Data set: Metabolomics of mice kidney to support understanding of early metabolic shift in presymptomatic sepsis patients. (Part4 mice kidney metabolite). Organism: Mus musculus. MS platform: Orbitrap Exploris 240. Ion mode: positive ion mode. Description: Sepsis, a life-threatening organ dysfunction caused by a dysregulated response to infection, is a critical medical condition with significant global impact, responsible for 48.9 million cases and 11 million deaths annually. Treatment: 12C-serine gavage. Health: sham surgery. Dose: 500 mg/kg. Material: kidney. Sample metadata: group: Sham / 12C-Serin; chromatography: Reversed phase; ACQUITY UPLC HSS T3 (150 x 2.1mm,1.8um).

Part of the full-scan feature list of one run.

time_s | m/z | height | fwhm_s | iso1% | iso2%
388 | 609.333 | 4.4e5 | 3 | - | -
388 | 528.292 | 3.8e5 | 3 | - | -
388 | 583.378 | 3.5e5 | 6 | 85 | -
388 | 683.027 | 3.5e5 | 3 | - | -
388 | 515.283 | 3.0e5 | 4 | - | -
388 | 694.843 | 2.7e5 | 3 | - | -
388 | 607.330 | 2.6e5 | 3 | - | -
388 | 504.510 | 2.5e5 | 3 | - | -
388 | 625.324 | 2.4e5 | 3 | - | -
388 | 474.259 | 2.4e5 | 3 | - | -
388 | 790.714 | 2.2e5 | 3 | - | -
388 | 798.412 | 2.2e5 | 4 | - | -
388 | 795.444 | 7.2e5 | 2 | - | -
388 | 334.140 | 4.7e5 | 4 | - | -
388 | 526.833 | 4.5e5 | 3 | - | -
388 | 756.947 | 4.3e5 | 3 | 63 | -
388 | 805.164 | 4.1e5 | 3 | - | -
388 | 760.766 | 4.0e5 | 3 | 149 | -
388 | 537.296 | 4.0e5 | 3 | - | -
388 | 316.223 | 3.4e5 | 3 | - | -
388 | 550.333 | 3.1e5 | 3 | - | -
388 | 156.102 | 2.1e5 | 3 | - | -
388 | 837.438 | 2.0e5 | 3 | - | -
388 | 601.325 | 2.0e5 | 4 | - | -
388 | 726.760 | 1.8e5 | 4 | - | -
389 | 474.293 | 5.7e5 | 3 | - | -
389 | 806.195 | 5.5e5 | 3 | - | -
389 | 806.394 | 5.5e5 | 3 | - | -
389 | 419.244 | 5.3e5 | 3 | - | -
389 | 806.594 | 5.0e5 | 3 | - | -
389 | 744.893 | 5.0e5 | 3 | 90 | -
389 | 786.062 | 4.4e5 | 3 | 163 | -
389 | 784.418 | 3.4e5 | 3 | - | -
389 | 496.274 | 2.9e5 | 3 | - | -
389 | 526.302 | 2.4e5 | 3 | - | -
389 | 782.760 | 2.3e5 | 3 | - | -
389 | 836.440 | 2.0e5 | 3 | - | -
390 | 276.134 | 1.4e6 | 3 | - | -
390 | 249.127 | 1.3e6 | 3 | - | -
390 | 267.168 | 1.2e6 | 3 | - | -
390 | 573.817 | 1.1e6 | 3 | 61 | -
390 | 86.096 | 8.8e5 | 3 | - | -
390 | 117.070 | 7.3e5 | 4 | - | -
390 | 649.870 | 6.9e5 | 3 | - | -
390 | 812.481 | 6.8e5 | 3 | 92 | -
390 | 841.422 | 6.7e5 | 3 | 164 | -
390 | 371.228 | 6.1e5 | 3 | - | -
390 | 334.179 | 4.7e5 | 8 | - | -
390 | 433.581 | 4.1e5 | 3 | - | -
390 | 587.346 | 3.9e5 | 5 | - | -
390 | 721.395 | 3.9e5 | 3 | - | -
390 | 391.204 | 3.6e5 | 4 | - | -
390 | 766.400 | 3.5e5 | 3 | 89 | -
390 | 722.804 | 3.2e5 | 3 | - | -
390 | 359.229 | 2.8e5 | 3 | - | -
390 | 430.244 | 7.0e5 | 3 | - | -
390 | 258.170 | 6.6e5 | 3 | - | -
390 | 839.005 | 5.9e5 | 3 | 104 | -
390 | 420.757 | 5.9e5 | 3 | - | -
390 | 205.083 | 4.9e5 | 3 | - | -
390 | 567.334 | 4.4e5 | 3 | - | -
390 | 470.297 | 4.1e5 | 3 | - | -
390 | 625.844 | 3.6e5 | 5 | 59 | -
390 | 752.439 | 3.2e5 | 4 | - | -
390 | 577.645 | 3.1e5 | 2 | - | -
390 | 680.822 | 2.8e5 | 3 | - | -
390 | 503.277 | 2.7e5 | 3 | - | -
390 | 541.992 | 2.6e5 | 3 | - | -
390 | 356.161 | 1.9e5 | 5 | - | -
390 | 727.093 | 1.8e5 | 4 | - | -
391 | 683.854 | 1.1e6 | 3 | 70 | -
391 | 492.818 | 9.6e5 | 3 | 61 | -
391 | 822.776 | 6.7e5 | 3 | 167 | -
391 | 285.124 | 6.7e5 | 3 | - | -
391 | 489.309 | 6.3e5 | 3 | - | -
391 | 646.320 | 5.8e5 | 3 | 36 | -
391 | 317.147 | 4.7e5 | 4 | - | -
391 | 781.485 | 4.4e5 | 3 | 101 | -
391 | 617.333 | 4.3e5 | 2 | - | -
391 | 660.024 | 4.0e5 | 3 | 117 | -
391 | 373.281 | 2.9e5 | 3 | - | -
391 | 598.683 | 1.9e5 | 3 | - | -
392 | 616.331 | 4.9e5 | 3 | - | -
392 | 799.449 | 4.7e5 | 3 | - | -
392 | 130.086 | 3.6e5 | 4 | - | -
392 | 414.248 | 3.1e5 | 3 | - | -
392 | 584.310 | 2.7e5 | 3 | 53 | -
392 | 666.429 | 2.3e5 | 3 | - | -
392 | 636.357 | 1.3e6 | 3 | 103 | -
392 | 497.620 | 1.3e6 | 3 | 81 | -
392 | 387.260 | 1.3e6 | 5 | - | -
392 | 541.608 | 1.1e6 | 3 | 82 | -
392 | 745.927 | 1.1e6 | 3 | 70 | -
392 | 673.358 | 8.8e5 | 3 | 73 | -
392 | 606.358 | 8.7e5 | 3 | - | -
392 | 811.908 | 8.2e5 | 3 | 103 | -
392 | 603.000 | 7.5e5 | 3 | 94 | -
392 | 166.086 | 6.4e5 | 3 | - | -
392 | 288.192 | 6.3e5 | 3 | - | -
392 | 401.287 | 6.2e5 | 3 | - | -
392 | 526.961 | 6.0e5 | 3 | - | -
392 | 606.106 | 5.9e5 | 3 | - | -
392 | 174.149 | 5.5e5 | 3 | - | -
392 | 446.260 | 5.5e5 | 3 | - | -
392 | 665.369 | 5.1e5 | 2 | - | -
392 | 72.081 | 4.7e5 | 6 | - | -
392 | 316.212 | 4.7e5 | 3 | - | -
392 | 477.519 | 3.7e5 | 3 | - | -
392 | 564.287 | 3.6e5 | 3 | - | -
392 | 484.276 | 3.5e5 | 3 | - | -
392 | 409.242 | 3.2e5 | 5 | - | -
392 | 477.770 | 3.1e5 | 3 | - | -
392 | 185.128 | 2.9e5 | 4 | - | -
392 | 587.683 | 2.8e5 | 3 | - | -
392 | 846.429 | 2.8e5 | 5 | - | -
392 | 310.174 | 2.7e5 | 3 | - | -
392 | 527.630 | 2.3e5 | 3 | - | -
392 | 674.656 | 1.7e5 | 3 | - | -
393 | 601.288 | 1.3e6 | 3 | 63 | -
393 | 491.250 | 1.2e6 | 3 | - | -
393 | 624.843 | 9.0e5 | 3 | 72 | -
393 | 386.719 | 8.6e5 | 3 | - | -
393 | 657.431 | 8.0e5 | 3 | - | -
393 | 486.257 | 7.0e5 | 3 | 22 | -
393 | 297.127 | 6.5e5 | 3 | - | -
393 | 508.238 | 5.8e5 | 3 | - | -
393 | 682.380 | 5.5e5 | 3 | 57 | -
393 | 788.414 | 5.1e5 | 3 | - | -
393 | 360.213 | 4.7e5 | 3 | - | -
393 | 414.188 | 4.6e5 | 3 | - | -
393 | 534.296 | 4.5e5 | 3 | 64 | -
393 | 682.129 | 4.3e5 | 3 | 118 | -
393 | 366.202 | 3.9e5 | 3 | - | -
393 | 578.953 | 3.4e5 | 3 | 78 | -
393 | 763.179 | 3.2e5 | 3 | - | -
393 | 513.560 | 2.5e5 | 3 | - | -
393 | 619.754 | 2.1e5 | 3 | - | -
393 | 388.185 | 2.1e5 | 3 | - | -
393 | 580.315 | 2.0e5 | 3 | - | -
394 | 429.584 | 8.6e5 | 3 | 60 | -
394 | 503.325 | 8.0e5 | 3 | - | -
394 | 738.715 | 7.9e5 | 3 | 95 | -
394 | 256.166 | 7.4e5 | 3 | - | -
394 | 257.150 | 6.7e5 | 3 | - | -
394 | 296.158 | 6.3e5 | 3 | - | -
394 | 496.318 | 5.8e5 | 3 | - | -
394 | 643.873 | 5.6e5 | 3 | - | -
394 | 712.641 | 5.1e5 | 3 | - | -
394 | 252.166 | 4.7e5 | 3 | - | -
394 | 345.213 | 4.6e5 | 3 | - | -
394 | 637.326 | 4.2e5 | 3 | - | -
394 | 658.698 | 3.8e5 | 3 | 127 | -
394 | 684.412 | 3.4e5 | 3 | - | -
394 | 621.018 | 3.4e5 | 3 | 81 | -
394 | 712.391 | 3.0e5 | 3 | 125 | -
394 | 735.095 | 2.7e5 | 3 | - | -
394 | 554.790 | 2.6e5 | 3 | - | -
394 | 730.400 | 2.6e5 | 3 | - | -
394 | 513.309 | 1.9e5 | 3 | - | -
394 | 478.272 | 1.6e6 | 3 | 55 | -
394 | 233.150 | 1.5e6 | 3 | - | -
394 | 782.931 | 1.3e6 | 3 | 85 | -
394 | 651.917 | 1.0e6 | 3 | 73 | -
394 | 434.947 | 9.1e5 | 3 | 72 | -
394 | 488.308 | 6.6e5 | 3 | - | -
394 | 594.351 | 6.5e5 | 3 | - | -
394 | 586.980 | 6.3e5 | 3 | 96 | -
394 | 629.994 | 5.0e5 | 3 | 106 | -
394 | 364.227 | 3.9e5 | 3 | - | -
394 | 690.382 | 3.4e5 | 3 | - | -
394 | 575.323 | 2.8e5 | 5 | - | -
394 | 693.713 | 1.7e5 | 3 | - | -
395 | 132.102 | 1.2e6 | 3 | - | -
395 | 253.152 | 1.1e6 | 3 | - | -
395 | 656.350 | 1.1e6 | 3 | 69 | -
395 | 775.406 | 7.0e5 | 3 | 151 | -
395 | 578.359 | 6.9e5 | 3 | 66 | -
395 | 332.218 | 4.9e5 | 3 | - | -
395 | 620.338 | 3.4e5 | 4 | - | -
395 | 582.057 | 3.4e5 | 3 | - | -
395 | 273.121 | 3.0e5 | 4 | - | -
395 | 326.148 | 2.8e5 | 3 | - | -
395 | 764.457 | 2.4e5 | 3 | - | -
395 | 582.307 | 2.2e5 | 3 | - | -
395 | 201.123 | 1.9e5 | 4 | - | -
395 | 683.731 | 1.9e5 | 3 | - | -
396 | 329.150 | 1.6e6 | 3 | - | -
396 | 260.161 | 1.2e6 | 3 | - | -
396 | 371.235 | 8.7e5 | 3 | - | -
396 | 282.143 | 7.5e5 | 3 | - | -
396 | 295.165 | 7.1e5 | 3 | - | -
396 | 874.831 | 5.8e5 | 3 | - | -
396 | 875.032 | 5.6e5 | 3 | - | -
396 | 874.631 | 5.4e5 | 3 | - | -
396 | 698.039 | 5.3e5 | 3 | 69 | -
396 | 704.402 | 5.2e5 | 6 | - | -
396 | 875.233 | 3.7e5 | 3 | - | -
396 | 654.027 | 3.4e5 | 3 | - | -
396 | 729.193 | 3.4e5 | 3 | 76 | -
396 | 729.027 | 2.8e5 | 3 | 91 | -
396 | 472.325 | 1.0e6 | 3 | - | -
396 | 846.469 | 9.3e5 | 3 | 98 | -
396 | 511.347 | 8.8e5 | 3 | - | -
396 | 302.208 | 8.7e5 | 3 | - | -
396 | 346.234 | 8.3e5 | 3 | - | -
396 | 430.275 | 7.1e5 | 3 | 79 | -
396 | 614.376 | 5.0e5 | 3 | - | -
396 | 636.703 | 3.6e5 | 3 | - | -
396 | 171.113 | 3.3e5 | 5 | - | -
396 | 199.180 | 3.0e5 | 5 | - | -
396 | 399.261 | 3.0e5 | 3 | - | -
396 | 781.410 | 2.6e5 | 3 | - | -
396 | 869.194 | 2.5e5 | 3 | - | -
397 | 336.192 | 1.3e6 | 3 | - | -
397 | 848.767 | 1.2e6 | 3 | 130 | -
397 | 257.150 | 1.2e6 | 3 | - | -
397 | 853.833 | 1.2e6 | 2 | - | -
397 | 256.166 | 1.2e6 | 3 | - | -
397 | 331.989 | 1.1e6 | 3 | 79 | -
397 | 511.793 | 1.1e6 | 3 | 48 | -
397 | 296.158 | 1.0e6 | 3 | - | -
397 | 574.319 | 8.6e5 | 3 | 87 | -
397 | 433.748 | 8.5e5 | 3 | 47 | -
397 | 853.708 | 8.4e5 | 3 | - | -
397 | 637.078 | 7.9e5 | 3 | 39 | -
397 | 644.909 | 7.9e5 | 3 | 77 | -
397 | 680.412 | 7.7e5 | 3 | 72 | -
397 | 636.826 | 6.4e5 | 3 | - | -
397 | 453.943 | 6.1e5 | 3 | 83 | -
397 | 490.286 | 5.4e5 | 3 | - | -
397 | 497.480 | 5.4e5 | 3 | 71 | -
397 | 358.174 | 5.1e5 | 3 | - | -
397 | 637.347 | 4.9e5 | 3 | 161 | -
397 | 759.408 | 4.7e5 | 5 | - | -
397 | 288.192 | 4.4e5 | 3 | - | -
397 | 324.190 | 4.2e5 | 3 | - | -
397 | 368.216 | 4.1e5 | 3 | - | -
397 | 853.583 | 3.9e5 | 3 | - | -
397 | 772.421 | 3.7e5 | 3 | 131 | -
397 | 926.502 | 3.6e5 | 3 | - | -
397 | 868.944 | 3.3e5 | 3 | - | -
397 | 772.249 | 3.3e5 | 3 | 85 | -
397 | 926.700 | 3.1e5 | 3 | - | -
397 | 926.902 | 2.5e5 | 3 | - | -
397 | 781.270 | 2.2e5 | 3 | - | -
397 | 518.801 | 1.7e6 | 3 | 56 | -
397 | 413.756 | 1.1e6 | 3 | 44 | -
397 | 561.300 | 9.7e5 | 3 | - | -
397 | 759.075 | 9.4e5 | 3 | - | -
397 | 758.963 | 7.8e5 | 3 | - | -
397 | 478.266 | 7.5e5 | 3 | 80 | -
397 | 716.895 | 7.2e5 | 3 | 79 | -
397 | 561.550 | 6.1e5 | 3 | - | -
397 | 485.801 | 4.6e5 | 3 | - | -
397 | 747.729 | 4.5e5 | 3 | 138 | -
397 | 758.853 | 4.5e5 | 4 | 149 | -
397 | 521.748 | 3.7e5 | 5 | - | -
397 | 187.096 | 3.5e5 | 3 | - | -
397 | 586.670 | 3.3e5 | 2 | 89 | -
397 | 794.919 | 3.3e5 | 3 | - | -
397 | 807.401 | 3.1e5 | 4 | - | -
397 | 368.161 | 3.1e5 | 3 | - | -
397 | 524.298 | 2.4e5 | 4 | - | -
397 | 389.240 | 1.9e5 | 4 | - | -
398 | 373.245 | 1.3e6 | 3 | - | -
398 | 524.794 | 1.2e6 | 3 | 61 | -
398 | 623.842 | 9.9e5 | 4 | 42 | -
398 | 514.982 | 9.5e5 | 3 | 84 | -
398 | 640.581 | 8.7e5 | 3 | - | -
398 | 553.660 | 8.7e5 | 3 | 98 | -
398 | 568.346 | 8.7e5 | 4 | 64 | -
398 | 853.439 | 8.4e5 | 3 | 127 | -
398 | 560.103 | 7.6e5 | 3 | - | -
398 | 194.081 | 7.1e5 | 3 | - | -
398 | 623.592 | 6.9e5 | 5 | 117 | -
398 | 559.853 | 6.7e5 | 3 | 80 | -
398 | 255.132 | 6.5e5 | 3 | - | -
398 | 829.987 | 5.5e5 | 3 | - | -
398 | 652.116 | 5.1e5 | 3 | - | -
398 | 640.831 | 5.1e5 | 3 | - | -
398 | 761.447 | 4.7e5 | 3 | 108 | -
398 | 213.160 | 2.1e5 | 9 | - | -
398 | 169.086 | 1.9e5 | 10 | - | -
398 | 171.101 | 1.9e5 | 14 | - | -
399 | 399.128 | 1.7e6 | 3 | - | -
399 | 657.675 | 1.0e6 | 3 | 103 | -
399 | 746.134 | 8.7e5 | 3 | 120 | -
399 | 651.707 | 6.3e5 | 4 | 98 | -
399 | 392.750 | 5.4e5 | 3 | - | -
399 | 608.346 | 4.9e5 | 3 | - | -
399 | 395.227 | 4.5e5 | 3 | - | -
399 | 831.218 | 3.9e5 | 3 | - | -
399 | 453.756 | 3.7e5 | 3 | - | -
399 | 88.076 | 3.4e5 | 196 | - | -
399 | 831.412 | 3.1e5 | 3 | - | -
399 | 185.128 | 2.4e5 | 5 | - | -
399 | 474.287 | 1.8e5 | 3 | - | -
399 | 328.223 | 1.6e6 | 3 | - | -
399 | 668.875 | 1.6e6 | 3 | - | -
399 | 318.202 | 1.0e6 | 5 | - | -
399 | 608.297 | 9.6e5 | 3 | 63 | -
399 | 754.919 | 8.4e5 | 3 | 76 | -
399 | 662.346 | 7.6e5 | 3 | 112 | -
399 | 359.229 | 5.1e5 | 5 | - | -
399 | 590.319 | 5.1e5 | 2 | - | -
399 | 596.328 | 4.4e5 | 5 | 56 | -
399 | 571.339 | 3.1e5 | 3 | - | -
399 | 569.653 | 3.0e5 | 3 | - | -
399 | 831.120 | 2.1e5 | 3 | 163 | -
399 | 197.128 | 1.8e5 | 3 | - | -
400 | 853.477 | 1.5e6 | 3 | 95 | -
400 | 516.339 | 1.2e6 | 3 | - | -
400 | 338.205 | 9.0e5 | 3 | - | -
400 | 203.139 | 7.6e5 | 3 | - | -
400 | 665.024 | 7.2e5 | 3 | 118 | -
400 | 598.656 | 6.4e5 | 3 | 79 | -
400 | 382.245 | 5.3e5 | 3 | - | -
400 | 612.313 | 5.2e5 | 2 | 113 | -
400 | 413.276 | 3.4e5 | 4 | - | -
400 | 704.895 | 2.9e5 | 4 | - | -
400 | 437.239 | 2.1e5 | 3 | - | -
400 | 350.206 | 1.9e5 | 4 | - | -
401 | 825.954 | 1.7e6 | 3 | 66 | -
401 | 669.350 | 1.2e6 | 3 | 69 | -
401 | 290.150 | 5.2e5 | 3 | - | -
401 | 754.406 | 4.3e5 | 3 | - | -
401 | 813.930 | 4.0e5 | 3 | - | -
401 | 907.476 | 3.9e5 | 3 | - | -
401 | 346.197 | 3.6e5 | 3 | - | -
401 | 766.409 | 3.2e5 | 3 | - | -
401 | 223.154 | 2.0e5 | 12 | - | -
401 | 104.963 | 2.0e5 | 154 | - | -
401 | 534.310 | 1.7e6 | 3 | 58 | -
401 | 630.360 | 9.9e5 | 2 | 60 | -
401 | 239.137 | 9.2e5 | 3 | - | -
401 | 640.293 | 8.8e5 | 3 | 65 | -
401 | 463.751 | 7.6e5 | 3 | 44 | -
401 | 261.144 | 6.8e5 | 3 | - | -
401 | 712.428 | 6.1e5 | 3 | - | -
401 | 601.356 | 5.6e5 | 3 | 78 | -
401 | 435.273 | 3.8e5 | 4 | - | -
401 | 877.466 | 3.3e5 | 3 | - | -
401 | 785.906 | 3.2e5 | 3 | 84 | -
401 | 605.853 | 2.9e5 | 3 | - | -
401 | 84.960 | 2.5e5 | 79 | - | -
401 | 394.198 | 2.2e5 | 5 | - | -
401 | 656.342 | 2.1e5 | 3 | - | -
402 | 375.130 | 1.8e6 | 3 | 16 | -
402 | 263.139 | 1.6e6 | 3 | - | -
402 | 594.313 | 1.5e6 | 3 | 58 | -
402 | 224.084 | 1.4e6 | 2 | - | -
402 | 804.164 | 1.2e6 | 3 | 148 | -
402 | 146.118 | 1.2e6 | 3 | - | -
402 | 267.134 | 1.2e6 | 3 | - | -
402 | 397.112 | 1.1e6 | 3 | - | -
402 | 599.653 | 8.6e5 | 3 | 82 | -
402 | 596.291 | 7.9e5 | 3 | - | -
402 | 588.306 | 7.0e5 | 3 | - | -
402 | 783.736 | 6.7e5 | 3 | 145 | -
402 | 643.933 | 5.1e5 | 3 | - | -
402 | 794.718 | 5.1e5 | 3 | - | -
402 | 596.039 | 4.9e5 | 3 | 95 | -
402 | 360.213 | 4.8e5 | 3 | - | -
402 | 609.657 | 4.7e5 | 3 | 128 | -
402 | 588.556 | 4.6e5 | 3 | - | -
402 | 895.827 | 3.7e5 | 3 | - | -
402 | 643.533 | 3.0e5 | 3 | - | -
402 | 537.306 | 2.1e5 | 3 | - | -
402 | 724.407 | 1.9e5 | 3 | - | -
402 | 187.126 | 1.7e5 | 156 | - | -
402 | 633.369 | 1.6e5 | 5 | - | -
403 | 674.051 | 1.7e6 | 3 | 112 | -
403 | 243.170 | 1.5e6 | 3 | - | -
403 | 332.218 | 1.1e6 | 3 | - | -
403 | 732.183 | 9.5e5 | 3 | 51 | -
403 | 336.138 | 8.1e5 | 3 | - | -
403 | 506.041 | 8.0e5 | 3 | - | -
403 | 731.932 | 7.5e5 | 3 | 131 | -
403 | 670.657 | 6.8e5 | 3 | 107 | -
403 | 505.790 | 6.6e5 | 3 | 68 | -
403 | 643.734 | 6.3e5 | 3 | - | -
403 | 412.210 | 5.9e5 | 3 | - | -
403 | 375.203 | 5.6e5 | 4 | - | -
403 | 354.200 | 4.8e5 | 3 | - | -
403 | 893.874 | 4.3e5 | 3 | 152 | -
403 | 360.196 | 3.6e5 | 4 | - | -
403 | 760.055 | 3.4e5 | 3 | - | -
403 | 185.117 | 2.3e5 | 6 | - | -
403 | 199.126 | 2.0e5 | 19 | - | -
403 | 143.107 | 2.0e5 | 15 | - | -
403 | 586.314 | 1.3e6 | 3 | 42 | -
403 | 586.064 | 1.1e6 | 3 | 94 | -
403 | 557.137 | 9.6e5 | 3 | - | -
403 | 927.557 | 7.6e5 | 3 | 170 | -
403 | 504.310 | 7.5e5 | 3 | - | -
403 | 269.147 | 7.3e5 | 3 | - | -
403 | 781.082 | 7.0e5 | 3 | 147 | -
403 | 297.142 | 6.5e5 | 3 | - | -
403 | 765.403 | 5.6e5 | 4 | - | -
403 | 556.936 | 5.3e5 | 3 | - | -
